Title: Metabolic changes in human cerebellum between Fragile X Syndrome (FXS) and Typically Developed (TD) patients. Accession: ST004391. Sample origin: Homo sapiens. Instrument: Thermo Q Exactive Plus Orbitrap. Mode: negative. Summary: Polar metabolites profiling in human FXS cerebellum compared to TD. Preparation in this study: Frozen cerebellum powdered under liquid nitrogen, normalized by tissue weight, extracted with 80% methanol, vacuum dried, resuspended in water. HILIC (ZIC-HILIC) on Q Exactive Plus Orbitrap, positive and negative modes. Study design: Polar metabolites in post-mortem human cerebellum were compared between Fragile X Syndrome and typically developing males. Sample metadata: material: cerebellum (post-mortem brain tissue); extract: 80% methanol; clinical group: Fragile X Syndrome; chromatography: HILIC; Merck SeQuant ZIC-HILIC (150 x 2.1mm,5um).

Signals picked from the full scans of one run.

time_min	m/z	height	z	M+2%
8.24	224.932	3.3e4	-	-
8.24	243.100	3.0e4	-	-
8.24	460.110	3.0e4	-	-
8.24	439.055	2.9e4	-	-
8.24	241.084	2.6e4	-	-
8.24	493.053	2.5e4	-	-
8.24	327.087	2.5e4	-	-
8.24	242.104	2.3e4	-	-
8.24	308.033	5.6e4	-	-
8.24	314.019	2.7e4	-	-
8.26	191.019	1.8e5	-	-
8.26	125.006	1.8e5	-	-
8.26	298.024	1.3e5	-	-
8.26	101.071	6.2e4	-	-
8.26	220.987	5.3e4	-	-
8.26	365.135	4.2e4	1	-
8.26	293.052	3.8e4	-	-
8.26	200.981	3.5e4	-	-
8.26	209.030	3.4e4	-	-
8.26	334.045	3.0e4	-	-
8.28	146.024	2.2e5	-	-
8.28	429.957	1.4e5	-	-
8.28	272.956	1.3e5	1	-
8.28	145.056	1.0e5	-	-
8.28	451.011	8.8e4	-	-
8.28	112.987	8.8e4	-	-
8.28	201.965	8.4e4	-	-
8.28	341.073	7.7e4	1	13
8.28	149.986	6.9e4	-	-
8.28	145.069	5.9e4	-	-
8.28	453.006	4.7e4	-	-
8.28	145.117	4.4e4	-	-
8.28	145.013	4.1e4	-	-
8.28	145.086	4.0e4	-	-
8.28	749.082	3.7e4	-	-
8.28	539.284	3.2e4	-	-
8.28	213.149	3.0e4	-	-
8.28	502.030	2.6e4	-	-
8.28	515.232	2.2e4	-	-
8.29	540.054	1.4e5	-	-
